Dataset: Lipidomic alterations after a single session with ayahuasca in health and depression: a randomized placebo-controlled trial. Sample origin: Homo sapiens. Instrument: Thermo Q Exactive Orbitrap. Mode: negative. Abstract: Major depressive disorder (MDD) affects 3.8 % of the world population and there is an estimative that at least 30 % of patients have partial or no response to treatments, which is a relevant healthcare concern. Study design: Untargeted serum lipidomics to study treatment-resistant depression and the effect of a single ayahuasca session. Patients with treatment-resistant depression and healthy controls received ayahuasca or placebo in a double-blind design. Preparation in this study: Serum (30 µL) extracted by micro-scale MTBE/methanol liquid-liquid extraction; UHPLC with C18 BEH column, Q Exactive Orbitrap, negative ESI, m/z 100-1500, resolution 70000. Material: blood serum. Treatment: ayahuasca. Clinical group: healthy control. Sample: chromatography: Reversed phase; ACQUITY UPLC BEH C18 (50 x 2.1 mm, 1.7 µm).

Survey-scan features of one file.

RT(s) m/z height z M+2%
535 285.026 2.3e5 - -
535 197.963 2.1e5 - -
535 101.061 1.8e5 - -
535 180.067 1.8e5 - -
536 684.597 2.2e5 - -
536 215.129 1.8e5 - -
536 245.997 1.7e5 - -
536 370.869 2.5e5 - -
536 567.224 2.3e5 - -
536 801.262 2.2e5 - -
536 112.982 1.9e5 - -
536 408.287 1.7e5 - -
536 202.997 1.1e5 - -
537 913.556 2.6e5 - -
537 677.292 2.4e5 - -
537 548.258 2.3e5 - -
537 411.348 2.3e5 - -
537 931.567 2.2e5 - -
537 156.944 2.0e5 - -
537 448.292 1.5e5 - -
538 304.964 3.7e5 - -
538 378.059 2.4e5 - -
538 425.364 2.3e5 - -
538 248.080 2.1e5 - -
538 659.549 2.0e5 - -
538 211.134 1.9e5 - -
538 407.186 1.8e5 - -
538 803.263 1.8e5 - -
538 157.051 1.7e5 - -
538 122.033 1.3e5 - -
538 563.275 4.3e5 - -
538 217.014 3.6e5 - -
538 551.343 2.7e5 - -
538 239.129 2.0e5 - -
538 196.994 2.0e5 - -
538 329.160 2.0e5 - -
538 203.029 1.8e5 - -
538 393.171 1.8e5 - -
538 243.160 1.7e5 - -
538 581.516 1.7e5 - -
538 387.261 1.6e5 - -
538 313.129 1.5e5 - -
538 294.179 1.4e5 - -
539 476.985 2.5e5 - -
539 415.233 2.0e5 - -
539 562.287 1.5e5 - -
540 377.003 2.9e5 - -
540 541.347 2.7e5 - -
540 558.300 1.9e5 - -
540 173.118 1.5e5 - -
540 313.239 1.3e5 - -
540 548.298 3.2e5 - -
540 519.349 2.6e5 - -
540 545.227 2.2e5 - -
540 695.247 2.2e5 - -
540 148.970 1.8e5 - -
540 358.945 1.1e5 - -
541 199.098 2.9e5 - -
541 116.921 2.3e5 - -
541 681.302 2.2e5 - -
541 732.481 2.2e5 - -
541 116.453 2.0e5 - -
541 346.878 1.7e5 - -
541 224.023 1.3e5 - -
542 141.011 3.4e5 - -
542 158.989 2.3e5 - -
542 485.214 2.3e5 - -
542 257.103 2.1e5 - -
542 487.209 2.1e5 - -
542 116.455 1.2e5 - -
543 285.207 1.8e5 - -
543 173.045 1.4e5 - -
543 216.992 4.6e5 - -
543 346.177 3.8e5 - -
543 565.267 2.7e5 - -
543 466.265 2.5e5 - -
543 369.302 2.3e5 - -
543 788.600 1.7e5 - -
543 439.380 1.5e5 - -
543 425.364 1.5e5 - -
544 465.361 4.8e5 - -
544 365.032 2.7e5 - -
544 203.991 2.4e5 - -
544 396.983 2.4e5 - -
544 433.316 1.8e5 - -
544 201.077 1.8e5 - -
545 301.166 2.3e5 - -
545 393.171 1.9e5 - -
545 224.993 1.7e5 - -
545 270.252 1.6e5 - -
545 619.324 1.6e5 - -
546 676.292 4.3e5 - -
546 588.307 2.4e5 - -
546 577.521 1.9e5 - -
546 407.294 1.9e5 - -
546 118.918 1.9e5 - -
546 447.334 3.2e5 - -
546 698.329 2.9e5 - -
546 274.962 2.7e5 - -
546 551.343 2.3e5 - -
546 370.869 2.1e5 - -
546 361.187 2.0e5 - -
546 549.295 1.9e5 - -
546 301.011 1.5e5 - -
546 347.171 1.3e5 - -
547 814.559 2.3e5 - -
547 217.108 2.0e5 - -
547 203.029 2.0e5 - -
547 361.012 1.6e5 - -
547 354.014 1.4e5 - -
547 313.239 1.0e5 - -
548 597.218 2.7e5 - -
548 300.263 2.5e5 - -
548 377.004 2.3e5 - -
548 209.004 2.3e5 - -
548 141.062 1.9e5 - -
548 317.197 1.9e5 - -
548 173.118 1.5e5 - -
548 229.144 1.4e5 - -
548 547.296 4.9e5 1 -
548 465.047 3.7e5 - -
548 215.010 2.0e5 - -
549 126.905 2.3e5 - -
549 156.998 2.0e5 - -
549 581.515 1.6e5 - -
549 297.134 1.2e5 - -
550 365.342 3.3e5 - -
550 778.588 2.0e5 - -
550 389.182 1.6e5 - -
550 257.140 1.5e5 - -
550 375.203 1.8e5 - -
550 227.129 1.7e5 - -
550 699.471 1.5e5 - -
551 787.597 3.8e5 - -
551 548.259 2.7e5 - -
551 558.302 2.6e5 - -
551 336.964 2.0e5 - -
551 415.233 1.9e5 - -
551 211.134 1.8e5 - -
551 479.306 1.6e5 - -
551 122.033 1.2e5 - -
552 465.037 4.8e5 1 -
552 327.254 2.4e5 - -
552 271.228 2.3e5 - -
552 537.487 2.2e5 - -
552 633.494 2.1e5 - -
552 216.917 2.1e5 - -
552 532.286 2.0e5 - -
552 635.562 1.8e5 - -
552 621.262 1.5e5 - -
552 301.129 1.4e5 - -
553 407.283 4.1e5 - -
553 141.012 3.4e5 - -
553 241.144 1.5e5 - -
553 101.061 2.4e5 - -
553 803.262 2.2e5 - -
553 116.928 2.1e5 - -
553 259.155 1.9e5 - -
553 946.578 1.8e5 - -
553 407.265 1.8e5 - -
553 617.268 1.6e5 - -
553 526.313 1.5e5 - -
554 146.025 2.3e5 - -
554 449.099 1.9e5 - -
554 768.316 1.8e5 - -
555 465.570 3.5e5 - -
555 132.868 3.1e5 - -
555 788.600 2.4e5 - -
555 202.997 2.0e5 - -
555 197.963 2.0e5 - -
555 461.240 1.5e5 - -
555 219.999 1.3e5 - -
556 287.045 2.1e5 - -
556 442.980 2.1e5 - -
556 839.575 2.0e5 - -
556 356.965 1.5e5 - -
556 863.566 4.7e5 - -
556 579.535 3.1e5 - -
556 743.295 2.2e5 - -
556 217.088 1.9e5 - -
556 509.316 1.8e5 - -
556 411.348 1.7e5 - -
556 647.511 1.7e5 - -
556 393.171 1.6e5 - -
556 473.282 1.5e5 - -
556 475.254 1.3e5 - -
557 441.018 2.4e5 - -
557 302.999 2.3e5 - -
557 256.946 2.1e5 - -
557 767.286 2.1e5 - -
557 597.349 1.9e5 - -
557 642.542 1.8e5 - -
557 173.082 1.6e5 - -
557 341.196 1.6e5 - -
557 361.187 1.6e5 - -
557 301.165 1.6e5 - -
557 433.209 1.3e5 - -
558 381.374 2.9e5 - -
558 776.616 2.8e5 - -
558 172.142 2.2e5 - -
